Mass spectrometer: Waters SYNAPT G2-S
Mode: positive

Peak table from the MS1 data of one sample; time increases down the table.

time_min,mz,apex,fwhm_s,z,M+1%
6.27,107.086,3.4e3,50,-,-
6.27,219.138,3.2e3,45,-,-
6.27,385.147,2.7e3,41,-,-
6.27,109.102,2.6e3,75,-,-
6.27,363.178,2.5e3,45,-,-
6.27,429.170,2.3e3,21,-,-
6.27,297.183,2.2e3,33,-,-
6.27,177.164,2.0e3,41,-,-
6.32,203.143,3.5e3,87,-,-
6.32,335.222,3.5e3,36,-,-
6.32,449.178,3.2e3,34,-,-
6.32,301.142,2.7e3,50,-,-
6.32,305.136,2.7e3,41,-,-
6.32,295.189,2.2e3,38,-,-
6.32,168.102,2.2e3,24,-,-
6.32,447.163,1.7e3,34,-,-
6.32,291.157,1.5e3,80,-,-
6.32,215.143,1.3e3,65,-,-
6.41,129.070,3.5e3,46,-,-
6.41,128.062,3.4e3,51,-,-
6.41,259.131,3.0e3,49,-,-
6.41,211.148,3.0e3,24,-,-
6.41,185.133,2.8e3,58,-,-
6.41,143.086,2.8e3,54,-,-
6.41,335.146,2.7e3,21,-,-
6.41,175.148,2.4e3,71,-,-
6.41,209.133,1.9e3,46,-,-
6.41,243.138,1.6e3,29,-,-
6.41,225.164,1.6e3,51,-,-
6.41,142.078,1.5e3,29,-,-
6.41,153.069,1.2e3,54,-,-
6.47,342.227,2.9e3,29,-,-
6.47,306.189,2.2e3,73,-,-
6.47,339.177,2.2e3,36,-,-
6.47,169.123,1.9e3,34,-,-
6.47,289.141,1.8e3,29,-,-
6.47,525.230,1.3e3,51,-,-
6.47,419.206,1.2e3,41,-,-
6.55,172.976,3.5e3,54,-,-
6.55,321.168,3.4e3,34,-,-
6.55,393.224,3.4e3,22,-,-
6.55,205.123,3.3e3,33,-,-
6.55,323.183,3.1e3,58,-,-
6.55,147.081,3.0e3,54,-,-
6.55,335.183,2.4e3,29,-,-
6.55,377.194,2.3e3,66,-,-
6.55,187.112,2.2e3,63,-,-
6.55,232.997,2.1e3,25,-,-
6.55,333.167,2.1e3,25,-,-
6.55,173.096,2.1e3,38,-,-
6.55,409.182,2.0e3,53,-,-
6.55,395.240,2.0e3,66,-,-
6.55,163.112,1.8e3,90,-,-
6.55,275.200,1.8e3,53,-,-
6.55,159.080,1.5e3,54,-,-
6.55,497.234,1.5e3,29,-,-
6.55,353.229,1.4e3,29,-,-
6.55,307.152,1.4e3,91,-,-
6.55,555.276,1.3e3,51,-,-
6.55,375.214,1.3e3,62,-,-
6.55,349.162,1.2e3,22,-,-
6.55,277.179,1.2e3,54,-,-
6.55,227.179,1.1e3,63,-,-
6.61,247.169,3.2e3,58,-,-
6.61,319.152,2.2e3,66,-,-
6.61,361.199,2.1e3,21,-,-
6.61,249.148,2.0e3,41,-,-
6.61,248.169,1.8e3,33,-,-
6.61,551.245,1.6e3,34,-,-
6.61,491.223,1.5e3,16,-,-
6.61,499.249,1.2e3,49,-,-
6.69,235.169,3.5e3,24,-,-
6.69,433.184,3.3e3,20,-,-
6.69,553.261,2.6e3,25,-,-
6.69,295.227,2.1e3,17,-,-
6.69,315.195,1.2e3,53,-,-
6.75,263.163,3.4e3,50,-,-
6.75,289.179,2.7e3,17,-,-
6.75,149.133,2.7e3,70,-,-
6.75,193.122,2.5e3,41,-,-
6.75,173.133,2.5e3,83,-,-
6.75,307.190,1.9e3,73,-,-
6.75,407.204,1.7e3,46,-,-
6.75,207.138,1.7e3,24,-,-
6.75,429.208,1.6e3,16,-,-
6.75,353.246,1.6e3,29,-,-
6.75,273.147,1.5e3,29,-,-
6.75,377.229,1.3e3,63,-,-
6.75,373.198,1.3e3,42,-,-
6.75,539.282,1.2e3,42,-,-
6.75,329.175,1.1e3,34,-,-
6.81,373.274,3.3e3,46,-,-
6.81,354.134,2.7e3,20,-,-
6.81,384.273,2.6e3,42,-,-
6.81,428.279,2.4e3,41,-,-
6.81,379.244,2.2e3,16,-,-
6.81,309.167,2.2e3,71,-,-
6.81,299.198,2.1e3,20,-,-
6.81,451.227,1.8e3,20,-,-
6.81,371.258,1.2e3,33,-,-
6.81,267.157,1.0e3,34,-,-
6.81,531.254,9.9e2,32,-,-
6.81,363.216,7.7e2,46,-,-
6.89,509.234,3.1e3,20,-,-
6.89,321.206,3.0e3,22,-,-
6.89,425.213,2.6e3,20,-,-
6.89,273.185,2.4e3,17,-,-
6.89,495.220,2.2e3,66,-,-
6.89,377.155,1.8e3,25,-,-
6.89,303.195,1.7e3,42,-,-
6.89,337.198,1.4e3,42,-,-
6.89,261.185,1.4e3,53,-,-
6.89,243.211,1.2e3,36,-,-
6.89,166.085,1.1e3,41,-,-
6.89,305.172,1.1e3,37,-,-
6.89,417.225,1.0e3,34,-,-
6.89,197.132,7.9e2,29,-,-
6.95,331.189,2.8e3,17,-,-
6.95,465.209,2.6e3,25,-,-
6.95,365.194,2.3e3,63,-,-
6.95,189.127,1.8e3,78,-,-
6.95,347.184,1.8e3,54,-,-
6.95,561.340,1.5e3,25,-,-
6.95,537.265,1.4e3,69,-,-
6.95,287.163,1.2e3,46,-,-
6.95,307.186,1.1e3,32,-,-
7.03,463.192,3.4e3,46,-,-
7.03,454.291,3.1e3,29,-,-
7.03,409.219,2.4e3,73,-,-
7.03,395.204,2.2e3,42,-,-
7.03,455.224,2.2e3,36,-,-
7.03,517.241,2.1e3,25,-,-
7.03,181.086,1.9e3,29,-,-
7.03,309.204,1.2e3,29,-,-
7.03,414.268,7.8e2,34,-,-
7.03,267.194,6.7e2,25,-,-
7.09,199.148,3.1e3,17,-,-
7.09,449.252,3.0e3,29,-,-
7.09,263.200,2.7e3,12,-,-
7.09,215.180,2.0e3,53,-,-
7.09,543.310,8.9e2,29,-,-
7.09,371.164,6.6e2,45,-,-
7.09,297.185,6.4e2,37,-,-
7.17,415.320,1.9e3,15,-,-
7.17,397.309,1.4e3,17,-,-
7.17,279.195,1.3e3,24,-,-
7.17,503.223,7.4e2,17,-,-
7.23,140.069,1.4e3,57,-,-
7.23,493.239,9.7e2,37,-,-
7.23,229.195,9.3e2,32,-,-
7.23,519.256,6.5e2,25,-,-
7.23,141.959,4.6e2,35,-,-
7.29,523.287,2.3e3,32,-,-
7.29,366.263,2.0e3,12,-,-
7.29,354.263,7.5e2,17,-,-
7.29,469.277,6.8e2,15,-,-
7.37,386.289,3.5e3,12,-,-
7.37,505.240,8.9e2,25,-,-
7.37,337.235,8.7e2,28,-,-
7.37,515.226,7.7e2,25,-,-
7.37,293.210,6.4e2,33,-,-
7.37,181.072,5.6e2,201,-,-
7.37,503.262,5.2e2,17,-,-
7.37,477.244,2.9e2,45,-,-
7.43,419.203,3.5e3,17,1,22
7.43,441.185,1.5e3,12,-,-
7.43,559.247,5.1e2,28,-,-
7.43,481.275,4.8e2,20,-,-
7.43,331.151,4.8e2,17,-,-
7.43,519.251,3.3e2,28,-,-
7.43,201.956,2.7e2,36,-,-
7.51,495.255,3.1e3,21,-,-
7.51,507.254,2.0e3,16,-,-
7.51,551.282,1.1e3,17,-,-
7.51,190.933,3.1e2,48,-,-
7.56,237.149,3.0e3,20,-,-
7.56,230.248,1.3e3,20,-,-
7.56,479.260,1.3e3,45,-,-
7.56,464.282,1.1e3,20,1,39
7.56,399.325,8.9e2,23,-,-
7.56,471.233,7.9e2,20,-,-
7.56,431.239,6.2e2,16,-,-
7.56,427.207,4.8e2,28,-,-
7.56,301.138,2.9e2,36,-,-
7.64,537.303,2.3e3,25,-,-
7.64,179.106,1.0e3,20,-,-
7.64,471.254,8.8e2,20,-,-
7.64,140.996,4.3e2,52,-,-
7.64,269.172,2.7e2,28,-,-
7.64,158.963,2.6e2,59,-,-
7.70,497.271,6.3e2,20,-,-
7.70,277.177,3.9e2,44,-,-
7.76,297.217,2.3e3,16,-,-
7.76,447.235,1.4e3,23,-,-
7.76,535.285,1.3e3,23,-,-
7.76,491.260,1.2e3,15,-,-
7.76,345.204,8.0e2,36,-,-
7.76,140.992,7.2e2,23,-,-
7.76,269.224,6.4e2,15,-,-
7.76,184.887,6.2e2,64,-,-
